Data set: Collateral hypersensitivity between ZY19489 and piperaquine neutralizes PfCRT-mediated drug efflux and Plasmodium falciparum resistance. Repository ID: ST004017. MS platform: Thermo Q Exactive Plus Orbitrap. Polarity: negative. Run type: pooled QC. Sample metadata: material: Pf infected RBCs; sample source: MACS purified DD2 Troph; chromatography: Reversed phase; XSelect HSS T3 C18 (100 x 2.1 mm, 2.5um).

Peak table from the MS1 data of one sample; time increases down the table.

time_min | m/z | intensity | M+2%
14.13 | 450.882 | 1.9e5 | -
14.13 | 378.964 | 1.9e5 | -
14.13 | 915.358 | 1.8e5 | -
14.13 | 184.982 | 1.3e5 | -
14.13 | 801.823 | 1.1e5 | -
14.13 | 284.911 | 9.9e4 | -
14.13 | 890.792 | 8.1e4 | -
14.13 | 709.839 | 7.4e4 | -
14.13 | 186.936 | 6.8e4 | -
14.14 | 626.846 | 2.8e5 | -
14.14 | 712.878 | 2.3e5 | -
14.14 | 553.340 | 1.4e5 | -
14.14 | 282.953 | 1.2e5 | -
14.14 | 966.795 | 1.0e5 | -
14.14 | 184.990 | 9.8e4 | -
14.14 | 174.627 | 9.4e4 | -
14.14 | 244.010 | 7.9e4 | -
14.14 | 832.391 | 7.8e4 | -
14.14 | 565.320 | 6.9e4 | -
14.14 | 740.796 | 6.7e4 | -
14.14 | 184.967 | 6.4e4 | -
14.15 | 174.960 | 5.6e5 | -
14.15 | 174.972 | 3.5e5 | -
14.15 | 174.981 | 2.9e5 | -
14.15 | 350.930 | 2.5e5 | -
14.15 | 526.901 | 1.2e5 | -
14.15 | 350.935 | 1.1e5 | -
14.15 | 174.990 | 1.1e5 | -
14.15 | 641.323 | 9.4e4 | -
14.15 | 462.861 | 8.4e4 | -
14.15 | 174.966 | 7.9e4 | -
14.15 | 377.968 | 6.4e4 | -
14.16 | 174.961 | 2.5e5 | -
14.16 | 368.999 | 1.4e5 | -
14.16 | 184.990 | 8.9e4 | -
14.16 | 174.969 | 8.9e4 | -
14.16 | 465.359 | 8.6e4 | -
14.16 | 544.963 | 8.4e4 | -
14.16 | 152.986 | 7.0e4 | -
14.16 | 350.903 | 6.6e4 | -
14.17 | 191.020 | 6.3e5 | -
14.17 | 579.796 | 3.2e5 | -
14.17 | 308.978 | 9.4e4 | -
14.17 | 174.936 | 8.3e4 | -
14.17 | 174.978 | 7.5e4 | -
14.18 | 189.077 | 4.3e5 | -
14.21 | 264.952 | 1.9e5 | -
14.22 | 918.033 | 2.2e5 | -
14.22 | 198.077 | 1.7e5 | -
14.22 | 132.995 | 1.1e5 | -
14.22 | 302.045 | 1.0e5 | -
14.22 | 839.051 | 1.0e5 | -
14.22 | 288.910 | 8.5e4 | -
14.22 | 588.075 | 8.4e4 | -
14.22 | 166.015 | 7.2e4 | -
14.22 | 350.874 | 7.2e4 | -
14.22 | 161.009 | 6.9e4 | -
14.22 | 202.036 | 6.7e4 | -
14.23 | 159.066 | 3.1e5 | -
14.23 | 663.086 | 2.0e5 | -
14.23 | 187.061 | 1.3e5 | -
14.24 | 174.981 | 1.1e5 | -
14.24 | 270.135 | 7.1e4 | -
14.26 | 136.077 | 2.4e5 | -
14.27 | 166.975 | 1.1e5 | -
14.28 | 174.940 | 2.4e5 | -
14.28 | 578.959 | 2.0e5 | -
14.28 | 617.982 | 1.1e5 | -
14.28 | 192.023 | 9.5e4 | -
14.29 | 320.978 | 5.5e5 | -
14.29 | 372.903 | 5.3e5 | -
14.29 | 442.017 | 2.8e5 | -
14.29 | 496.942 | 2.4e5 | -
14.29 | 139.040 | 1.5e5 | -
14.30 | 232.046 | 1.5e5 | -
14.30 | 256.960 | 1.3e5 | -
14.30 | 172.062 | 1.0e5 | -
14.31 | 275.017 | 2.2e5 | -
14.32 | 188.093 | 1.1e5 | -
14.33 | 196.923 | 5.8e5 | -
14.33 | 282.953 | 1.8e5 | -
14.34 | 168.991 | 1.4e5 | -
14.34 | 266.958 | 1.4e5 | -
14.34 | 219.087 | 1.3e5 | -
14.35 | 624.853 | 2.3e5 | -
14.35 | 217.016 | 6.4e4 | -
14.36 | 248.023 | 1.5e5 | -
14.37 | 177.040 | 2.4e5 | -
14.37 | 140.967 | 2.3e5 | -
14.37 | 196.885 | 1.1e5 | -
14.37 | 176.917 | 9.1e4 | -
14.37 | 204.994 | 8.9e4 | -
14.37 | 546.856 | 7.9e4 | -
14.38 | 370.892 | 2.5e5 | -
14.38 | 195.927 | 1.5e5 | -
14.38 | 184.974 | 1.3e5 | -
14.38 | 142.963 | 1.1e5 | -
14.38 | 284.114 | 1.0e5 | -
14.38 | 202.002 | 7.6e4 | -
14.38 | 392.874 | 7.2e4 | -
14.38 | 203.997 | 6.8e4 | -
14.38 | 273.924 | 6.4e4 | -
14.38 | 183.978 | 6.4e4 | -
14.39 | 294.906 | 2.4e5 | -
14.39 | 131.994 | 2.1e5 | -
14.39 | 470.870 | 1.3e5 | -
14.39 | 202.998 | 8.4e4 | -
14.39 | 216.909 | 7.1e4 | -
14.40 | 160.935 | 1.2e5 | -
14.40 | 302.045 | 9.4e4 | -
14.41 | 199.061 | 2.0e5 | -
14.41 | 558.065 | 1.0e5 | -
14.41 | 166.966 | 8.3e4 | -
14.42 | 174.940 | 1.5e5 | -
14.42 | 344.030 | 1.3e5 | -
14.42 | 194.997 | 7.9e4 | -
14.44 | 176.936 | 2.5e5 | -
14.45 | 166.975 | 4.5e5 | -
14.45 | 352.900 | 1.0e5 | -
14.46 | 396.037 | 1.4e5 | -
14.47 | 440.133 | 2.4e5 | -
14.48 | 338.989 | 3.9e5 | -
14.48 | 474.034 | 2.6e5 | -
14.48 | 205.072 | 1.6e5 | -
14.48 | 176.926 | 9.9e4 | -
14.48 | 213.113 | 7.3e4 | -
14.49 | 112.040 | 1.5e5 | -
14.49 | 173.046 | 1.2e5 | -
14.49 | 208.062 | 8.4e4 | -
14.49 | 137.061 | 7.9e4 | -
14.49 | 194.967 | 7.6e4 | -
14.49 | 256.971 | 7.3e4 | -
14.51 | 334.958 | 4.6e5 | -
14.51 | 173.009 | 2.9e5 | -
14.51 | 518.903 | 1.2e5 | -
14.51 | 191.056 | 6.8e4 | -
14.52 | 203.056 | 2.4e5 | -
14.52 | 200.129 | 2.2e5 | -
14.52 | 260.150 | 1.8e5 | -
14.52 | 153.056 | 1.6e5 | -
14.52 | 192.971 | 1.2e5 | -
14.53 | 156.067 | 1.1e5 | -
14.53 | 240.124 | 8.6e4 | -
14.54 | 268.192 | 1.4e5 | -
14.55 | 189.077 | 5.9e5 | -
14.55 | 152.019 | 2.6e5 | -
14.55 | 185.082 | 2.5e5 | -
14.56 | 174.085 | 1.9e5 | -
14.57 | 127.076 | 9.3e4 | -
14.57 | 630.275 | 6.9e4 | -
14.58 | 168.981 | 7.9e4 | -
14.59 | 224.056 | 7.7e4 | -
14.60 | 211.098 | 3.5e5 | -
14.60 | 194.030 | 9.8e4 | -
14.61 | 191.093 | 5.4e5 | -
14.61 | 161.082 | 5.0e5 | -
14.61 | 153.016 | 3.6e5 | -
14.61 | 452.953 | 1.4e5 | -
14.61 | 199.098 | 8.6e4 | -
14.61 | 523.990 | 8.3e4 | -
14.61 | 448.004 | 8.1e4 | -
14.61 | 623.969 | 8.0e4 | -
14.61 | 133.009 | 7.0e4 | -
14.61 | 287.234 | 6.7e4 | -
14.62 | 281.122 | 9.5e4 | -
14.65 | 401.016 | 2.3e5 | -
14.66 | 219.087 | 1.6e5 | -
14.66 | 218.031 | 1.4e5 | -
14.66 | 196.026 | 1.0e5 | -
14.66 | 195.027 | 1.0e5 | -
14.66 | 179.015 | 8.0e4 | -
14.66 | 185.046 | 7.9e4 | -
14.66 | 183.066 | 7.3e4 | -
14.66 | 217.035 | 6.5e4 | -
14.67 | 115.076 | 2.3e5 | -
14.67 | 219.028 | 1.0e5 | -
14.67 | 191.090 | 9.5e4 | -
14.67 | 259.097 | 8.0e4 | -
14.70 | 286.239 | 5.2e5 | -
14.70 | 189.094 | 2.0e5 | -
14.70 | 175.061 | 1.0e5 | -
14.70 | 303.084 | 9.0e4 | -
14.70 | 251.112 | 8.3e4 | -
14.70 | 244.119 | 7.7e4 | -
14.74 | 143.038 | 1.1e5 | -
14.74 | 143.032 | 1.0e5 | -
14.75 | 415.355 | 3.2e5 | -
14.75 | 199.061 | 2.6e5 | -
14.75 | 304.079 | 2.4e5 | -
14.76 | 287.077 | 1.2e5 | -
14.77 | 317.099 | 8.3e4 | -
14.82 | 272.114 | 4.0e5 | -
14.82 | 196.976 | 2.3e5 | -
14.82 | 158.082 | 1.9e5 | -
14.82 | 259.166 | 6.6e4 | -
14.83 | 228.124 | 3.6e5 | -
14.83 | 410.028 | 1.3e5 | -
14.83 | 289.068 | 1.2e5 | -
14.85 | 226.145 | 5.7e5 | -
14.85 | 377.136 | 8.0e4 | -
14.86 | 305.045 | 5.2e5 | -
14.86 | 233.103 | 5.2e5 | -
14.86 | 157.051 | 3.0e5 | -
14.86 | 219.087 | 1.7e5 | -
14.86 | 167.108 | 8.5e4 | -
14.86 | 113.061 | 7.2e4 | -
14.86 | 174.961 | 6.9e4 | -
14.87 | 196.062 | 8.9e4 | -
14.87 | 200.093 | 7.3e4 | -
14.88 | 598.052 | 7.3e4 | -
14.89 | 182.989 | 1.3e5 | -
14.90 | 303.084 | 1.8e5 | -
14.90 | 284.114 | 7.1e4 | -
14.90 | 268.132 | 7.1e4 | -
14.97 | 355.261 | 2.9e5 | -
14.97 | 205.072 | 2.0e5 | -
14.97 | 333.111 | 1.5e5 | 28
14.97 | 160.935 | 9.5e4 | -
14.97 | 226.109 | 8.1e4 | -
14.97 | 300.182 | 7.9e4 | -
14.98 | 343.140 | 3.3e5 | -
14.98 | 224.057 | 7.3e4 | -
14.98 | 203.035 | 7.0e4 | -
15.00 | 208.134 | 5.6e5 | -
15.00 | 243.171 | 1.0e5 | -
15.01 | 244.155 | 1.7e5 | -
15.01 | 304.177 | 1.2e5 | -
15.01 | 457.603 | 8.6e4 | -
15.02 | 302.161 | 1.3e5 | -
15.03 | 217.072 | 5.7e5 | -
15.05 | 270.135 | 2.1e5 | -
15.07 | 256.156 | 7.1e4 | -
15.08 | 184.098 | 1.1e5 | -
15.08 | 261.042 | 1.1e5 | -
15.08 | 210.077 | 9.3e4 | -
15.08 | 169.048 | 9.1e4 | -
15.08 | 159.030 | 7.0e4 | -
15.09 | 226.996 | 1.2e5 | -
15.10 | 219.028 | 1.9e5 | 82
15.10 | 263.035 | 1.1e5 | -
15.10 | 193.034 | 7.5e4 | -
15.10 | 176.020 | 6.7e4 | -
15.11 | 195.027 | 2.0e5 | -
15.11 | 220.027 | 1.9e5 | -
15.11 | 217.035 | 1.4e5 | -
15.11 | 179.015 | 1.2e5 | -
15.11 | 239.034 | 1.1e5 | -
15.12 | 169.087 | 5.1e5 | -
15.12 | 218.031 | 2.4e5 | -
15.12 | 194.030 | 1.9e5 | -
15.12 | 196.026 | 1.6e5 | -
15.12 | 224.057 | 1.3e5 | -
15.12 | 151.023 | 1.1e5 | -
15.12 | 214.072 | 6.7e4 | -
15.13 | 289.166 | 3.4e5 | -
15.13 | 217.003 | 3.0e5 | -
15.13 | 163.061 | 2.2e5 | -
15.13 | 151.020 | 2.0e5 | -
15.13 | 197.022 | 1.8e5 | -
15.13 | 150.023 | 1.6e5 | -
15.13 | 462.067 | 1.1e5 | -
15.13 | 275.150 | 9.9e4 | -
15.13 | 213.077 | 8.5e4 | -
15.13 | 177.016 | 6.8e4 | -
15.14 | 333.111 | 1.5e5 | 33
15.14 | 127.001 | 8.8e4 | -
15.14 | 178.018 | 8.2e4 | -
15.15 | 343.140 | 4.4e5 | -
15.17 | 284.114 | 2.3e5 | -
15.17 | 133.009 | 9.8e4 | -
15.17 | 131.014 | 9.6e4 | -
15.17 | 132.013 | 6.9e4 | -
15.18 | 286.239 | 5.7e5 | -
15.18 | 129.056 | 3.5e5 | -
15.18 | 262.038 | 2.1e5 | -
15.18 | 238.038 | 1.3e5 | -
15.18 | 138.020 | 1.1e5 | -
15.18 | 202.109 | 8.6e4 | -
15.18 | 455.229 | 7.6e4 | -
15.18 | 159.116 | 6.7e4 | -
15.18 | 293.140 | 6.5e4 | -
15.21 | 219.030 | 9.5e4 | -
15.22 | 272.117 | 5.2e5 | 22
15.22 | 264.131 | 3.3e5 | 20
15.22 | 246.120 | 2.5e5 | -
15.22 | 187.061 | 1.7e5 | -
15.22 | 317.120 | 1.6e5 | -
15.22 | 219.087 | 1.5e5 | -
15.22 | 316.124 | 1.3e5 | -
15.22 | 333.192 | 1.2e5 | -
15.22 | 271.120 | 1.1e5 | -
15.22 | 287.129 | 1.0e5 | -
15.22 | 217.125 | 9.9e4 | -
15.22 | 185.099 | 9.7e4 | -
15.22 | 293.119 | 8.7e4 | -
15.22 | 317.197 | 8.3e4 | -
15.22 | 286.133 | 8.1e4 | -
15.22 | 341.195 | 7.6e4 | -
15.22 | 292.123 | 6.8e4 | -
15.23 | 388.271 | 6.3e5 | -
15.23 | 319.213 | 6.1e5 | -
15.23 | 202.113 | 4.0e5 | 44
15.23 | 241.106 | 3.0e5 | 12
15.23 | 326.202 | 1.9e5 | -
15.23 | 358.224 | 1.7e5 | -
15.23 | 248.116 | 1.4e5 | -
15.23 | 357.049 | 1.1e5 | -
15.23 | 175.061 | 8.6e4 | -
15.24 | 247.117 | 5.2e5 | 57
15.24 | 392.266 | 8.9e4 | -
15.24 | 195.030 | 7.3e4 | -
15.25 | 239.090 | 1.7e5 | -
15.25 | 159.123 | 9.4e4 | -
15.25 | 245.120 | 8.1e4 | -
15.26 | 167.071 | 2.3e5 | -
15.26 | 214.145 | 2.1e5 | -
15.26 | 386.255 | 2.0e5 | -
15.26 | 139.076 | 1.5e5 | -
15.26 | 262.115 | 1.3e5 | -
15.26 | 315.182 | 1.3e5 | -
15.26 | 157.090 | 8.4e4 | -
15.27 | 263.111 | 2.7e5 | -
15.27 | 224.129 | 2.5e5 | -
15.27 | 401.339 | 1.0e5 | -
15.27 | 316.213 | 9.0e4 | -
15.27 | 113.097 | 8.9e4 | -
15.28 | 261.096 | 2.8e5 | -
15.28 | 384.240 | 2.1e5 | -
15.28 | 157.091 | 7.8e4 | -
15.29 | 242.140 | 2.7e5 | -
15.29 | 219.087 | 2.3e5 | -
15.29 | 260.100 | 1.4e5 | -
15.29 | 180.103 | 9.9e4 | -
15.29 | 260.106 | 7.1e4 | -
15.29 | 272.151 | 6.7e4 | -
15.29 | 200.986 | 6.6e4 | -
15.30 | 264.137 | 3.3e5 | -
15.30 | 258.135 | 2.0e5 | -
15.32 | 272.117 | 1.2e5 | -
15.33 | 143.108 | 4.7e5 | -
15.33 | 186.077 | 4.1e5 | -
15.33 | 345.276 | 2.5e5 | -
15.33 | 203.093 | 1.5e5 | -
15.33 | 294.170 | 1.4e5 | -
15.33 | 266.134 | 1.1e5 | -
15.33 | 242.213 | 1.0e5 | -
15.34 | 284.223 | 1.2e5 | -
15.34 | 496.027 | 1.1e5 | -
15.35 | 198.114 | 3.9e5 | -
15.35 | 342.045 | 1.2e5 | -
15.35 | 234.090 | 8.2e4 | -
15.36 | 302.052 | 3.4e5 | -
15.36 | 196.098 | 7.4e4 | -
15.36 | 286.130 | 7.0e4 | -
15.37 | 203.093 | 2.2e5 | -
15.37 | 169.062 | 1.2e5 | -
15.37 | 453.213 | 1.2e5 | -
15.38 | 457.245 | 5.8e5 | -
15.38 | 455.229 | 3.7e5 | -
15.38 | 191.093 | 3.3e5 | -
15.38 | 385.187 | 3.0e5 | -
15.38 | 481.084 | 2.6e5 | -
15.38 | 323.131 | 2.5e5 | 27
15.38 | 303.193 | 1.6e5 | -
15.38 | 495.081 | 1.5e5 | -
15.38 | 360.130 | 1.4e5 | -
15.38 | 214.109 | 8.3e4 | -
15.39 | 123.625 | 2.6e5 | -
15.39 | 344.136 | 1.2e5 | -
15.39 | 439.159 | 1.1e5 | -
15.39 | 230.140 | 1.1e5 | -
15.39 | 603.262 | 9.5e4 | -
15.39 | 191.020 | 7.7e4 | -
15.40 | 130.944 | 1.6e5 | -
15.40 | 212.093 | 1.4e5 | -
15.40 | 395.111 | 1.0e5 | -
15.40 | 480.088 | 7.4e4 | -
15.40 | 216.051 | 6.8e4 | -
15.41 | 443.229 | 5.6e5 | -
15.41 | 450.083 | 8.8e4 | -
15.41 | 153.092 | 7.2e4 | -
15.42 | 197.082 | 1.4e5 | -
15.42 | 235.097 | 9.9e4 | -
15.42 | 152.072 | 8.9e4 | -
15.43 | 442.209 | 5.5e5 | -
15.43 | 189.094 | 2.0e5 | -
15.43 | 191.090 | 1.8e5 | 18
15.43 | 166.087 | 1.4e5 | -
15.43 | 227.090 | 1.2e5 | -
15.43 | 374.255 | 1.1e5 | -
15.43 | 174.988 | 7.7e4 | -
15.43 | 204.124 | 7.6e4 | -
15.43 | 305.197 | 6.9e4 | -
15.44 | 186.114 | 4.2e5 | -
15.44 | 153.016 | 4.1e5 | -
15.44 | 170.119 | 4.0e5 | -
15.44 | 152.019 | 3.0e5 | -
15.44 | 251.112 | 2.9e5 | -
15.44 | 215.093 | 2.0e5 | -
15.44 | 250.115 | 1.8e5 | -
